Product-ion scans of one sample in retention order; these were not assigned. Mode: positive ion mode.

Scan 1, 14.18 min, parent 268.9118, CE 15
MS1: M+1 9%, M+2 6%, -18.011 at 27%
ProductMz,height (%)
88.8973,64
96.9242,48
132.8969,59
156.8910,34
160.9178,41
166.9359,45
167.0480,52
167.1485,100
167.8753,36
182.9381,82
187.0193,45
187.8766,64
188.1180,52
199.8603,66
200.9276,75
210.8269,34
210.8889,32
212.9359,66
215.8322,45
220.8877,61
226.9265,64
227.0085,52
231.8353,64
250.8450,38
265.8125,39

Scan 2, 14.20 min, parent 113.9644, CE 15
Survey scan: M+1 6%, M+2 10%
ProductMz,height (%)
50.9308,39
62.9770,41
63.8939,81
74.0693,37
76.0700,25
83.9889,100
107.9801,25
112.0507,32

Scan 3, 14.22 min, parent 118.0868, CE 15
ProductMz,height (%)
83.6952,100
97.1173,39
118.0838,67
118.0890,61

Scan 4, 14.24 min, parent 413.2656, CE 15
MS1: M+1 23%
ProductMz,height (%)
99.9685,33
134.9831,100
136.0625,55
170.0045,45
233.8331,38
249.8344,33
249.8905,47
265.8087,43
265.8289,67
270.7906,35
293.8231,65
296.8407,40
297.8536,75
300.0394,65
301.1450,55
314.8719,50
317.7876,53
324.8153,35
327.9034,35
330.8179,63
334.8611,47
356.7574,38
356.7713,75
371.7548,35
385.2978,45
396.6978,32
397.1150,33
413.2682,58

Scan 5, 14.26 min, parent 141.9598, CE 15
ProductMz,height (%)
52.0056,23
60.9850,41
61.9527,28
63.0520,100
65.9755,36
67.0082,56
69.9515,23
71.9294,37
73.0636,36
82.8696,25
87.8846,69
87.9829,42
88.1143,39
88.9451,34
97.1130,31
100.9588,44
102.1008,28
104.0095,38
126.8969,57
128.0590,52
130.9469,25
132.9297,36
133.0079,49
138.0822,25
138.1380,62
139.0202,36
139.9003,30

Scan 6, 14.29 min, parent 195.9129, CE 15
ProductMz,height (%)
69.0571,36
72.9373,100
113.9618,79
113.9668,49
117.9366,40
120.9510,64
122.1089,19
124.9042,20
127.9057,30
129.9795,19
136.9306,26
137.1071,21
138.9647,99
140.9535,35
140.9597,34
148.9113,48
177.0854,20

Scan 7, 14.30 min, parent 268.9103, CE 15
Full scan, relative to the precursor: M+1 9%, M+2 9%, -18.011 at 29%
ProductMz,height (%)
72.9373,37
76.9538,40
112.8994,89
114.9018,47
118.8569,45
128.8938,31
148.9157,37
148.9231,31
155.8837,55
157.0927,35
162.9397,42
180.9147,31
182.9351,100
189.8985,35
192.9142,47
196.9174,50
203.8786,40
207.8637,53
207.9452,31
210.8841,32
212.8690,39
213.7535,45
213.9131,34
216.9413,34
230.8812,32
232.8446,44
233.0821,66
252.8467,31

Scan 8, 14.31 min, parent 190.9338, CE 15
ProductMz,height (%)
98.9537,22
109.9040,28
112.9576,25
132.9082,24
134.8924,100
135.0426,30
135.0467,24
138.0479,33
146.9965,46
148.9063,24
151.9164,24
168.9276,48
168.9716,40

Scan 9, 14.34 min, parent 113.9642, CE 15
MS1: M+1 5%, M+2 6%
ProductMz,height (%)
54.0595,56
59.9534,40
63.0901,69
75.1033,49
83.9056,100
88.0280,45
90.8844,69
102.9902,51
104.9462,69
106.0586,56
112.1042,67

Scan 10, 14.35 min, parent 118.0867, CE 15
ProductMz,height (%)
87.8042,100
96.8078,45

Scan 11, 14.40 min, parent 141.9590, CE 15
ProductMz,height (%)
68.0519,89
81.0130,37
81.9834,30
104.0078,100
111.0895,45
114.9977,91
115.0541,93
122.0189,74
128.8801,75

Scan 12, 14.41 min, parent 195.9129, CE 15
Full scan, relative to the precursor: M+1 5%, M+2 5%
ProductMz,height (%)
72.9375,36
113.9599,9
113.9653,50
118.9190,9
118.9233,23
120.9544,100
121.9543,34
125.8921,26
136.0491,34
138.9576,36
140.9610,51
141.0267,15
143.1190,18
144.9156,17
151.1439,35
180.0739,20

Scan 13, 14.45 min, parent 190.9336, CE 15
ProductMz,height (%)
71.9309,44
100.9313,23
104.9591,24
122.1029,21
129.9056,41
134.8947,23
135.0421,69
150.0707,51
152.9028,100
152.9511,39

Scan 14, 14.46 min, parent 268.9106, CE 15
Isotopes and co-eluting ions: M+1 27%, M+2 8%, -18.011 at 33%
ProductMz,height (%)
98.9854,28
112.9188,38
130.9094,35
139.9623,32
146.8979,35
150.9085,23
150.9167,100
152.9122,25
154.8663,25
156.8889,51
166.9303,81
166.9369,31
167.9201,22
179.0345,22
190.9420,35
196.9017,39
198.9281,48
210.8840,41
210.9326,62
212.8693,28
214.8282,42
216.9412,52
257.1562,20

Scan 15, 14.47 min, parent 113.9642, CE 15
ProductMz,height (%)
50.9637,54
52.4490,46
65.5925,43
69.3586,78
76.2125,48
79.5117,30
81.2230,100
81.7129,38
83.8167,57
92.5843,39
103.1507,46
104.8794,31
107.5000,52
109.1973,65
110.4951,28
111.0204,41

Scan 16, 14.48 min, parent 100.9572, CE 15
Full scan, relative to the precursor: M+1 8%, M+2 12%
ProductMz,height (%)
74.7373,100

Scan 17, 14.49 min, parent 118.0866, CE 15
ProductMz,height (%)
77.5186,100
82.1580,78
95.7045,60
118.0887,76

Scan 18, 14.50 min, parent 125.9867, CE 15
ProductMz,height (%)
67.9345,100
92.9980,67

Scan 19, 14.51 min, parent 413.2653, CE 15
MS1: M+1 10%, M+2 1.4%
ProductMz,height (%)
190.9007,38
195.8147,38
218.9127,47
240.8162,25
248.7699,41
249.8344,30
257.1009,25
264.7644,31
267.8458,61
279.8333,34
282.8182,27
283.8477,30
287.7499,58
289.7859,45
309.1544,58
311.7846,28
311.8440,27
312.8084,30
324.2298,50
325.7906,31
327.8118,38
329.8373,38
335.7644,31
338.7608,44
355.8391,30
356.2605,100
356.8840,34
397.8218,95

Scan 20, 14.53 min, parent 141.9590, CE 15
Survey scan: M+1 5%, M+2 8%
ProductMz,height (%)
74.0974,26
82.9008,32
87.8619,21
91.9734,31
97.9723,46
98.1359,51
100.9586,21
102.0134,30
102.9537,23
111.0754,66
114.8935,100
119.1227,23
120.9125,48
133.0493,20
139.9908,75

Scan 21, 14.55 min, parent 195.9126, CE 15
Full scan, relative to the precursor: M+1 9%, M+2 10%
ProductMz,height (%)
72.9373,24
107.9282,45
108.0500,13
113.9619,28
118.9186,13
120.9540,100
124.9029,25
135.8944,22
138.9530,22
138.9639,10
184.0382,14
194.0601,22

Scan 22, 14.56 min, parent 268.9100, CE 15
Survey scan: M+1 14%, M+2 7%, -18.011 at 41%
ProductMz,height (%)
84.9588,23
100.9702,52
112.0434,21
128.8925,24
131.8985,37
132.9019,61
147.9140,25
149.9081,45
151.1352,55
156.8880,48
172.8749,35
177.9041,40
180.9215,29
182.9298,29
183.0296,61
185.9298,36
192.8727,37
194.8632,43
198.9343,100
212.8307,40
212.8757,71
220.8892,39
225.0400,97
225.7813,23
226.9336,53
230.8811,29
242.9126,51
245.9372,27

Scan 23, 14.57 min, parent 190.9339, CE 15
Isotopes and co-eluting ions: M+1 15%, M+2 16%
ProductMz,height (%)
81.9510,25
104.9586,55
116.9327,25
122.9688,30
129.8981,21
134.8934,78
135.0472,100
135.1499,21

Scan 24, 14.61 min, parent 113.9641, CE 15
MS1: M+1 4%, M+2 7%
ProductMz,height (%)
66.0207,100
80.0356,47
90.9200,62

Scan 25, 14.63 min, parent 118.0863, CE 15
ProductMz,height (%)
89.1243,100

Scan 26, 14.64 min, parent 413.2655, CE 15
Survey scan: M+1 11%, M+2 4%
ProductMz,height (%)
153.1695,14
232.8291,18
235.2400,15
239.0110,22
248.8324,25
249.8370,23
250.8044,28
261.9782,27
266.8237,22
269.7962,25
269.8162,30
281.8101,36
287.8529,16
287.8609,15
301.8506,16
306.8142,17
327.8075,30
352.8530,18
354.7694,23
355.7704,52
357.8006,25
357.8341,25
363.7246,39
367.0247,26
374.8316,28
380.8651,18
396.7080,25
413.2662,100

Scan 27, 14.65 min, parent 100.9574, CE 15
ProductMz,height (%)
97.6116,100

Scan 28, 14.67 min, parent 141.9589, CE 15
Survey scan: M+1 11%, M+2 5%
ProductMz,height (%)
55.9355,62
56.0283,50
57.9358,39
64.0628,73
65.9337,39
79.0127,52
80.9855,45
83.0200,50
84.0830,91
86.9429,36
88.9438,29
98.0980,55
102.0122,100
121.0181,36
127.0526,52

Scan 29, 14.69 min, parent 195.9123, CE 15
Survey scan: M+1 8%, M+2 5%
ProductMz,height (%)
57.9814,29
69.9571,27
116.9300,26
120.9554,83
122.9468,25
136.9304,35
138.9615,64
138.9650,67
140.9622,100
150.1040,24
162.9731,27
193.0631,55
193.9311,29

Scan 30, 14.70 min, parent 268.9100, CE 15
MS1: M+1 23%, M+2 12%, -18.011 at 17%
ProductMz,height (%)
97.9715,26
112.8969,23
112.9026,85
120.9921,31
138.8701,31
145.8681,29
151.9823,44
156.8894,31
167.9151,76
182.9349,100
196.9126,29
198.8293,32
198.9289,95
210.8782,27
211.8697,40
211.8771,23
214.8666,79
214.9360,34
222.9144,34

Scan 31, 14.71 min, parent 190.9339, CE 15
ProductMz,height (%)
88.9649,34
107.0483,13
111.9706,18
132.9040,100
134.8951,20
134.9757,28
135.8935,19
137.9656,16
146.1071,21
149.0434,21
150.9628,23
151.9120,25
152.9056,22
170.7868,15

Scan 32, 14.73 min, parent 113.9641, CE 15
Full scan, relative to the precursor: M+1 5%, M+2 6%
ProductMz,height (%)
76.0510,95
87.9275,95
91.0403,79
107.0811,71
107.9499,100
110.1355,52
110.1423,66
111.8824,55

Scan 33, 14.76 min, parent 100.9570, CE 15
ProductMz,height (%)
53.5201,70
58.6571,100
80.1865,98

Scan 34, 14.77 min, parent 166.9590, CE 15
ProductMz,height (%)
84.9609,42
85.0556,58
108.9620,72
109.0760,85
141.0723,100
149.0460,58
165.0723,64

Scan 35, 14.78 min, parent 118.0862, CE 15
ProductMz,height (%)
61.8413,54
107.0744,69
118.0871,100

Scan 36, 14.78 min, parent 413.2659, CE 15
ProductMz,height (%)
161.9966,37
187.8320,46
193.0414,23
203.8549,26
204.8125,39
205.8900,31
207.8745,24
249.8329,21
266.8060,40
288.7939,30
290.8054,26
292.8626,44
301.1430,50
303.2434,37
311.7265,30
312.1693,30
320.8670,64
322.8116,27
330.8218,29
337.4158,26
344.8395,23
350.8527,94
351.0485,100
353.7670,56
356.7703,23
366.8322,37
369.2752,30
372.1644,49

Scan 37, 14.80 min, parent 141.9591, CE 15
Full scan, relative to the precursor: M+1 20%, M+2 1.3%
ProductMz,height (%)
57.9193,88
77.9406,52
82.9655,77
97.8575,100
98.9892,72
99.0928,42
102.0177,93
105.0121,93
108.0082,35
111.8428,42
112.0631,47
126.0260,44
127.8738,79
128.0020,72
129.1544,51
131.9059,74

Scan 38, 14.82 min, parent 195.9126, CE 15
ProductMz,height (%)
112.9793,61
113.1374,43
118.9204,100
120.9525,86
122.9470,55
123.8950,27
126.8993,61
136.9309,29
138.9609,35
138.9677,33
140.9616,39
149.1423,27
156.9789,57
157.9639,39

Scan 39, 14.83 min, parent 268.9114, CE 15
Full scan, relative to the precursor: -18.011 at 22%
ProductMz,height (%)
73.0751,65
84.9594,47
109.9810,25
112.9013,28
118.9211,82
136.8768,58
148.9231,38
149.0191,75
164.9235,33
168.9164,27
176.9642,38
180.0104,25
180.8600,50
182.9234,35
185.8720,48
191.8775,73
198.9305,39
206.8717,32
208.8776,58
208.8987,52
210.8361,52
210.8807,72
212.8723,52
213.8715,100
230.9601,50
251.2950,52
251.9099,25
258.1982,25

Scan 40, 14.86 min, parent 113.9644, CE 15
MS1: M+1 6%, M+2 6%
ProductMz,height (%)
58.0660,30
77.9782,36
87.9359,100
100.9507,56
109.8880,32

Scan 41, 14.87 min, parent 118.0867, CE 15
ProductMz,height (%)
51.2956,25
74.9672,100
79.0540,48
118.0837,37

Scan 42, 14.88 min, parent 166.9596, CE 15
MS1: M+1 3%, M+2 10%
ProductMz,height (%)
93.0581,75
114.9678,100
139.1239,36
156.6246,42

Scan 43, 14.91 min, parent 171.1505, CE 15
ProductMz,height (%)
69.9340,64
92.0509,100
128.0725,59
156.9649,100

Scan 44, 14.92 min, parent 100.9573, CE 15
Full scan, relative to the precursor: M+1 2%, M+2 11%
ProductMz,height (%)
96.3564,100

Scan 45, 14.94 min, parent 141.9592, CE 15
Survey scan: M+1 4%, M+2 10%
ProductMz,height (%)
50.9570,36
51.0666,47
59.9296,34
62.0564,74
64.0257,32
64.0960,20
64.8997,35
71.0304,82
83.1196,100
89.8994,43
102.9548,30
121.0903,24
128.0164,36
133.9040,27

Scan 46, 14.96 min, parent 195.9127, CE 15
ProductMz,height (%)
60.9860,9
72.0448,21
79.0155,9
80.0589,11
88.9821,12
90.9496,19
106.9544,10
107.0506,11
111.9864,9
113.9641,18
120.9490,29
120.9526,100
124.9639,14
130.8948,12
133.9825,14
137.1044,39
138.9635,33
140.9615,18
147.9210,9
166.9172,18
166.9263,23
176.9787,9
182.9340,13

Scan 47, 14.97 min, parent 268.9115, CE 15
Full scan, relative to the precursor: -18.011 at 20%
ProductMz,height (%)
51.9404,74
100.9266,25
112.9000,14
129.9952,23
132.9048,14
138.1021,14
139.8637,18
152.9238,32
156.8894,53
164.9280,100
180.9194,18
182.8646,18
184.1133,28
186.8816,24
192.8670,13
200.8527,14
202.8746,14
208.8670,14
208.9336,23
209.9423,23
210.8809,20
210.8870,26
210.8934,14
212.1171,29
212.8303,48
212.8685,20
212.8874,19
213.8878,33

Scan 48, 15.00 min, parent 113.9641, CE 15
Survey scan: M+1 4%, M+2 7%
ProductMz,height (%)
60.9101,63
68.8839,100
78.0664,63
81.8816,28
101.1067,46
104.8689,98

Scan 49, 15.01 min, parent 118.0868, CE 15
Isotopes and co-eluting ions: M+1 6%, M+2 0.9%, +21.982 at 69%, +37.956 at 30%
ProductMz,height (%)
53.2206,26
118.0861,100

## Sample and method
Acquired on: Waters SYNAPT G2-S
